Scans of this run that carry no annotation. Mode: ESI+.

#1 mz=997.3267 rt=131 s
{"mz": [109.027,111.051,127.034,143.068,144.071,164.060,169.047,170.045,187.056,203.052,221.100,247.078,285.071,308.964,363.119,391.109,401.171,458.987,493.154,494.915,530.692,551.087,570.168,572.175,598.982,628.385,631.205,702.547,716.632,733.141,749.098,813.714,830.692,832.181,963.598,994.334], "i": [0.10,0.08,0.08,0.12,0.05,0.05,0.06,0.04,0.08,0.05,0.18,1.00,0.05,0.05,0.05,0.05,0.05,0.06,0.14,0.05,0.06,0.06,0.06,0.08,0.05,0.05,0.05,0.05,0.06,0.05,0.05,0.07,0.05,0.05,0.05,0.05]}

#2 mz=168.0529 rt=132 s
{"mz": [84.957,103.974,113.034,120.984,126.044,135.047,139.047,141.023,141.070,143.993,145.001,151.096,163.024,168.055], "i": [0.33,0.06,0.24,0.06,0.08,0.15,0.06,0.06,0.06,0.18,0.06,0.08,0.05,1.00]}

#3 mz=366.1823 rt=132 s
{"mz": [86.091,99.043,120.081,136.070,140.979,141.075,151.061,173.050,181.114,182.089,207.065,218.064,221.092,228.129,239.063,242.094,247.116,247.153,259.080,262.138,272.210,278.028,289.080,292.117,296.885,320.105,321.119,322.121,323.198,333.180,341.820,347.166,348.177,349.181,364.437,366.178], "i": [0.08,0.07,0.08,0.07,0.09,0.09,0.07,0.07,0.08,0.11,0.08,0.07,0.07,0.07,0.08,0.07,0.07,0.16,0.08,0.07,0.08,0.08,0.09,0.07,0.07,0.07,0.25,0.11,0.08,0.08,0.09,1.00,0.17,0.09,0.09,0.57]}

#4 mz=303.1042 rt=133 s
{"mz": [80.053,83.059,86.101,110.058,111.044,128.985,132.099,133.087,134.085,136.074,137.054,138.060,144.096,151.042,157.123,163.036,168.099,173.078,178.114,183.988,185.089,198.084,205.768,209.011,217.133,243.071,262.115,269.130,275.115,284.200,285.127,291.090,292.076,296.958,301.074,303.103], "i": [0.06,0.06,0.07,0.08,0.07,0.09,0.09,0.07,0.06,0.08,0.07,0.07,0.07,0.08,0.06,0.10,0.08,0.07,0.10,0.07,0.07,0.07,0.06,0.08,0.08,0.09,0.08,0.08,0.07,0.08,0.09,0.08,0.12,0.09,0.12,1.00]}

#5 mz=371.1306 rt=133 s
{"mz": [108.985,120.081,125.047,137.058,148.055,152.014,163.037,171.106,173.090,173.111,175.056,176.093,178.066,179.041,179.068,210.107,223.162,233.113,233.149,240.073,251.159,257.096,264.075,281.141,310.061,316.662,319.035,324.930,330.134,346.069,352.138,352.183,353.128,354.169,365.083,369.121], "i": [0.07,0.15,0.08,1.00,0.08,0.08,0.08,0.07,0.07,0.08,0.07,0.07,0.14,0.12,0.90,0.10,0.07,0.07,0.08,0.09,0.07,0.11,0.07,0.11,0.12,0.09,0.09,0.08,0.08,0.07,0.19,0.08,0.15,0.14,0.09,0.09]}

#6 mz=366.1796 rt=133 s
{"mz": [103.040,120.079,140.063,167.083,179.064,181.102,185.034,187.108,188.072,189.047,192.137,199.971,200.168,215.132,220.156,223.155,246.083,247.141,251.080,253.854,262.082,270.975,278.126,284.133,295.177,301.148,303.066,306.148,319.148,344.078,347.165,348.169,349.072,357.062,364.129,366.184], "i": [0.07,0.09,0.04,0.05,0.05,0.04,0.07,0.04,0.06,0.06,0.05,0.06,0.06,0.05,0.08,0.06,0.04,0.10,0.14,0.04,0.05,0.07,0.05,0.04,0.05,0.08,0.06,0.05,0.05,0.07,1.00,0.15,0.04,0.06,0.04,0.34]}

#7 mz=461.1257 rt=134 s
{"mz": [84.041,136.070,147.070,151.980,155.014,165.093,173.083,175.076,184.111,193.014,195.107,201.083,202.110,218.117,227.060,253.097,253.994,267.064,288.082,288.120,297.030,332.152,333.099,348.082,367.188,385.000,397.074,399.131,417.127,431.438,449.757,451.236,458.186,459.150,459.243,461.124], "i": [0.09,0.08,0.06,0.08,0.06,0.07,0.08,0.10,0.08,0.06,0.10,0.09,0.06,0.06,0.07,0.06,0.08,0.07,0.07,0.06,0.07,0.06,0.07,0.07,0.08,0.06,0.07,0.06,0.09,0.06,0.09,0.07,0.09,0.09,0.09,1.00]}

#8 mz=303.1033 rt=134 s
{"mz": [84.078,86.092,87.096,110.068,116.013,134.062,139.037,154.976,158.117,160.112,163.085,174.076,196.087,197.095,199.180,206.070,213.069,214.083,214.102,215.078,231.027,231.081,235.064,239.022,250.128,251.029,260.099,278.109,281.919,284.133,287.044,292.092,292.684,301.113,301.152,303.106], "i": [0.07,0.12,0.11,0.06,0.05,0.09,0.08,0.08,0.06,0.08,0.05,0.08,0.06,0.08,0.06,0.07,0.07,0.07,0.06,0.06,0.07,0.26,0.07,0.07,0.07,0.07,0.07,0.07,0.11,0.07,0.05,0.09,0.08,0.05,0.08,1.00]}

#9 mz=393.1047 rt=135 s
{"mz": [84.050,85.028,86.095,121.080,125.002,127.039,140.071,143.096,153.052,159.088,176.109,187.057,201.044,230.029,230.139,237.051,250.167,253.972,261.132,272.966,276.129,290.109,324.176,330.171,338.652,348.016,355.193,357.190,375.096,376.136,383.193,387.690,389.081,390.410,391.104,391.157], "i": [0.38,0.82,0.63,0.51,0.41,1.00,0.43,0.38,0.42,0.37,0.48,0.35,0.35,0.44,0.37,0.43,0.39,0.47,0.39,0.43,0.59,0.46,0.38,0.43,0.39,0.44,0.73,0.61,0.96,0.72,0.41,0.37,0.57,0.46,0.47,0.63]}

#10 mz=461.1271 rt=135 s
{"mz": [95.037,123.079,136.075,144.969,145.057,145.094,146.093,146.164,171.088,185.093,189.045,196.095,200.191,201.025,209.056,229.148,271.181,273.082,280.172,310.117,325.054,330.002,336.043,357.152,377.022,383.085,389.037,394.217,414.677,418.100,428.179,442.086,447.231,456.467,459.233,461.123], "i": [0.07,0.09,0.11,0.07,0.10,0.08,0.08,0.07,0.07,0.08,0.09,0.10,0.10,0.08,0.07,0.11,0.07,0.07,0.09,0.08,0.07,0.08,0.07,0.08,0.07,0.09,0.07,0.09,0.09,0.07,0.10,0.08,0.10,0.08,0.13,1.00]}

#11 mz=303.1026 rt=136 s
{"mz": [84.077,116.065,116.987,119.043,120.079,129.096,146.067,153.016,155.049,168.065,170.119,181.089,203.082,215.090,221.097,223.081,225.147,231.082,232.059,235.964,239.039,241.017,242.994,259.024,260.169,261.172,265.851,267.023,281.080,284.176,284.687,286.115,294.177,295.101,301.121,303.105], "i": [0.06,0.10,0.06,0.06,0.07,0.07,0.08,0.07,0.06,0.11,0.07,0.08,0.07,0.08,0.06,0.12,0.11,0.62,0.13,0.08,0.16,0.06,0.08,0.08,0.07,0.07,0.10,0.08,0.06,0.06,0.11,0.10,0.08,0.07,0.08,1.00]}

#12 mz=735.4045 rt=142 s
{"mz": [126.053,141.099,167.116,169.095,169.129,171.114,177.058,177.084,187.063,195.107,199.107,204.090,238.154,248.159,256.125,266.147,274.136,294.176,314.177,337.218,339.227,349.187,365.219,366.225,371.191,372.193,391.230,407.234,434.269,447.412,463.283,497.217,567.321,664.371,733.344,735.405], "i": [0.10,0.30,0.07,0.43,0.04,0.06,0.04,0.04,0.04,0.08,0.06,0.03,0.03,0.04,0.03,0.28,0.28,0.04,0.03,0.16,0.04,0.04,0.14,0.07,0.97,0.21,0.04,0.03,0.05,0.04,0.04,0.04,0.05,0.10,0.04,1.00]}

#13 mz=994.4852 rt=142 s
{"mz": [126.052,169.133,171.109,177.085,195.114,197.125,212.137,213.142,260.088,266.185,274.106,274.139,294.178,295.186,296.156,331.126,353.188,371.189,372.195,385.178,391.243,401.189,425.124,428.178,498.192,525.234,527.240,553.264,624.295,625.310,664.369,665.373,666.372,771.029,919.440,994.486], "i": [0.03,0.04,0.02,0.05,0.04,0.03,0.03,0.03,0.06,0.04,0.02,0.21,0.25,0.03,0.03,0.05,0.04,0.97,0.21,0.02,0.03,0.03,0.03,0.05,0.03,0.03,0.02,0.03,0.15,0.04,0.35,0.17,0.04,0.03,0.02,1.00]}

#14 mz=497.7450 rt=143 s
{"mz": [97.029,127.038,155.046,168.118,175.069,185.054,195.112,209.069,212.135,217.117,217.175,242.073,256.078,260.083,266.189,274.135,294.178,295.198,296.158,303.135,323.676,331.121,361.178,371.196,372.187,386.214,392.248,394.208,397.120,416.979,428.166,461.154,468.712,488.739,489.264,495.087], "i": [0.11,0.10,0.11,0.10,0.23,0.37,0.38,0.11,0.15,0.12,0.14,0.66,0.10,0.41,0.14,0.32,0.41,0.13,0.12,0.33,0.16,0.46,0.20,1.00,0.22,0.20,0.11,0.11,0.11,0.13,0.22,0.11,0.11,0.16,0.12,0.10]}

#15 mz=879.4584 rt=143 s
{"mz": [126.052,171.117,195.117,199.104,216.093,244.115,247.078,253.142,266.180,274.132,294.177,296.169,298.002,298.683,313.148,353.178,371.190,372.189,382.216,393.089,410.198,476.307,477.209,478.231,481.271,509.267,510.273,518.237,571.325,606.320,606.343,642.732,664.366,665.371,666.366,879.458], "i": [0.08,0.06,0.04,0.08,0.04,0.05,0.05,0.04,0.04,0.23,0.19,0.04,0.04,0.04,0.04,0.04,1.00,0.15,0.07,0.04,0.04,0.04,0.04,0.04,0.07,0.16,0.08,0.04,0.04,0.04,0.04,0.05,0.21,0.09,0.04,0.76]}

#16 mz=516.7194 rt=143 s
{"mz": [77.922,135.070,171.066,244.132,260.115,268.106,290.090,300.190,301.141,336.159,337.080,347.132,351.659,358.172,370.165,371.164,392.689,400.186,406.687,410.689,414.682,416.183,430.676,431.085,437.238,439.244,440.702,441.694,449.197,459.204,459.707,479.233,501.202,514.124,514.235,516.718], "i": [0.15,0.11,0.10,0.12,0.10,0.10,0.12,0.11,0.10,0.17,0.11,0.12,0.18,0.12,0.12,0.11,0.14,0.10,0.10,0.10,0.10,0.20,0.11,0.11,0.51,0.12,0.13,0.11,0.12,0.17,0.20,0.16,0.13,0.12,0.11,1.00]}

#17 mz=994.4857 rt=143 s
{"mz": [126.051,167.114,169.131,181.093,185.054,195.111,197.130,199.106,212.140,242.076,260.088,266.185,274.137,294.178,295.183,296.154,300.112,303.134,331.124,353.177,371.191,372.196,373.201,391.231,409.202,428.182,438.196,497.237,525.232,589.334,606.289,624.300,625.305,664.366,665.371,994.487], "i": [0.02,0.03,0.04,0.02,0.04,0.11,0.02,0.03,0.04,0.03,0.02,0.04,0.23,0.28,0.03,0.03,0.03,0.02,0.02,0.02,1.00,0.23,0.03,0.02,0.02,0.05,0.02,0.02,0.02,0.02,0.02,0.14,0.08,0.32,0.11,0.82]}

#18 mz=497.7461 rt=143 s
{"mz": [103.037,130.048,175.062,177.087,185.054,195.114,197.123,198.114,199.104,203.062,212.133,214.087,230.117,235.081,242.074,243.085,253.133,260.084,269.092,274.141,294.179,295.182,296.156,323.687,324.685,331.122,353.182,371.190,372.192,373.203,391.227,415.249,422.241,428.175,488.734,492.895], "i": [0.09,0.08,0.09,0.08,0.35,0.16,0.11,0.08,0.12,0.08,0.12,0.10,0.12,0.08,0.29,0.09,0.09,0.26,0.08,0.39,0.55,0.11,0.22,0.09,0.09,0.27,0.19,1.00,0.19,0.10,0.09,0.09,0.08,0.08,0.12,0.09]}

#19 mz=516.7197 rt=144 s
{"mz": [147.047,157.064,187.110,189.050,213.081,239.038,260.103,274.132,289.198,299.096,306.082,312.758,325.080,330.111,336.167,338.106,340.125,341.652,342.165,348.168,351.652,384.454,404.673,408.184,417.683,437.234,437.696,438.240,446.204,450.697,451.287,459.208,462.710,476.171,505.138,516.721], "i": [0.06,0.07,0.06,0.05,0.05,0.09,0.07,0.06,0.07,0.06,0.06,0.06,0.05,0.07,0.08,0.06,0.06,0.05,0.05,0.06,0.06,0.06,0.08,0.06,0.05,0.26,0.05,0.11,0.09,0.08,0.06,0.09,0.06,0.06,0.06,1.00]}

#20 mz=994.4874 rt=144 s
{"mz": [169.132,171.111,185.056,195.112,197.124,199.107,212.138,242.076,252.136,260.085,266.185,267.189,274.137,275.141,294.180,295.184,296.160,331.125,371.190,372.194,373.202,391.235,409.209,410.167,428.176,429.186,497.242,507.216,525.228,596.301,624.297,625.300,664.366,665.371,666.374,994.485], "i": [0.02,0.02,0.03,0.08,0.02,0.03,0.06,0.02,0.02,0.06,0.05,0.03,0.18,0.04,0.26,0.04,0.02,0.02,0.90,0.17,0.02,0.03,0.04,0.02,0.05,0.02,0.02,0.02,0.03,0.03,0.17,0.10,0.29,0.10,0.02,1.00]}

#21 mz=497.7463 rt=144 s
{"mz": [98.058,126.052,136.076,151.120,167.079,167.114,175.068,177.089,180.105,185.055,187.041,195.111,197.123,199.106,242.075,260.085,266.185,274.133,275.140,294.181,296.178,311.133,313.108,331.127,332.106,354.170,361.172,363.069,371.191,372.194,415.255,468.222,489.737,495.182,495.212,495.264], "i": [0.09,0.06,0.06,0.08,0.07,0.16,0.15,0.18,0.06,0.38,0.07,0.17,0.08,0.10,0.28,0.13,0.18,0.30,0.12,0.54,0.12,0.07,0.09,0.28,0.06,0.09,0.12,0.06,1.00,0.29,0.16,0.07,0.06,0.08,0.07,0.07]}

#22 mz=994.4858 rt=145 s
{"mz": [169.131,171.111,177.087,185.053,195.110,199.103,212.132,260.078,266.142,266.182,274.138,275.140,294.179,295.181,314.174,353.182,357.146,371.192,372.195,373.196,400.193,409.218,428.177,429.173,497.225,509.113,526.254,567.312,596.313,624.298,625.300,660.663,664.369,665.375,666.374,994.485], "i": [0.03,0.04,0.09,0.06,0.13,0.03,0.02,0.04,0.02,0.13,0.23,0.03,0.20,0.03,0.03,0.04,0.02,1.00,0.15,0.05,0.03,0.02,0.05,0.02,0.02,0.02,0.02,0.07,0.03,0.19,0.07,0.02,0.47,0.09,0.04,0.52]}

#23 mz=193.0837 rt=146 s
{"mz": [105.070,110.015,115.051,120.081,128.048,133.064,133.101,146.058,161.059,168.975,174.051,175.065,193.083], "i": [0.13,0.08,0.06,0.08,0.39,0.18,0.06,1.00,0.87,0.08,0.21,0.11,0.81]}

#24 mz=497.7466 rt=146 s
{"mz": [91.048,130.086,140.071,145.048,155.167,177.048,185.053,196.118,197.054,197.162,203.068,214.156,235.939,242.078,260.085,271.085,274.072,274.137,280.070,289.087,294.176,295.187,308.672,323.692,331.116,371.191,372.188,389.156,415.119,415.248,433.132,435.262,446.032,481.252,495.242,496.156], "i": [0.11,0.10,0.10,0.26,0.11,0.12,0.17,0.13,0.10,0.10,0.16,0.10,0.11,0.46,0.21,0.17,0.11,0.34,0.10,0.11,0.39,0.19,0.10,0.12,0.35,1.00,0.26,0.10,0.12,0.28,0.19,0.15,0.10,0.11,0.12,0.15]}

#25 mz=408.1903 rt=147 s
{"mz": [120.077,132.046,136.074,155.082,186.846,205.092,208.143,275.115,316.124,321.101,323.194,343.419,348.343,363.162,371.223,391.200,406.382,408.190], "i": [0.02,0.02,0.03,0.03,0.03,0.03,0.03,0.05,0.02,0.03,0.03,0.02,0.02,0.23,0.07,0.03,0.03,1.00]}

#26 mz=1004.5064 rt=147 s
{"mz": [151.120,167.116,179.086,226.118,256.130,260.736,266.185,273.040,274.138,294.178,341.144,353.180,363.223,371.151,371.192,372.197,391.235,403.198,409.212,438.680,490.585,507.246,517.186,606.330,620.320,634.324,635.315,664.403,665.367,702.356,761.422,819.451,834.196,888.913,924.274,1004.505], "i": [0.06,0.10,0.06,0.10,0.14,0.08,0.09,0.06,0.32,0.11,0.15,0.09,0.08,0.06,1.00,0.15,0.15,0.07,0.10,0.06,0.07,0.09,0.06,0.10,0.06,0.14,0.20,0.06,0.08,0.06,0.26,0.09,0.06,0.06,0.07,0.91]}

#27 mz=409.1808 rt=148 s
{"mz": [207.051,363.168,407.189,409.183], "i": [0.01,0.02,1.00,0.41]}

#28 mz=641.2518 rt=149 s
{"mz": [89.058,116.023,131.067,133.083,134.085,156.009,177.111,178.113,221.137,222.137,239.146,265.166,271.030,272.034,273.027,309.191,327.201,353.211,371.144,371.227,372.230,373.235], "i": [0.20,0.01,0.01,0.21,0.02,0.14,0.11,0.01,0.05,0.01,0.01,0.01,0.16,0.02,0.02,0.01,0.01,0.01,0.02,1.00,0.15,0.04]}

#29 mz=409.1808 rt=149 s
{"mz": [349.178,350.188,407.187,409.181], "i": [0.07,0.01,1.00,0.28]}

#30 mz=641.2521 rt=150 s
{"mz": [89.057,117.091,123.042,133.084,134.090,156.010,157.014,177.110,221.138,267.177,271.030,272.030,283.172,327.202,332.211,345.096,371.226,372.232], "i": [0.22,0.01,0.01,0.28,0.01,0.16,0.01,0.11,0.03,0.01,0.15,0.03,0.02,0.03,0.01,0.01,1.00,0.14]}

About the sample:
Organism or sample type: Homo sapiens
Mass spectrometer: maXis impact HD
Extract: 90% ethanol-water
Method: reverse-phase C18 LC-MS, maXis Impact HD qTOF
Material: stool (fecal swab)
Title: American Gut Phase 1 - Metabolomics
Tags: human, stool, fecal, metabolome
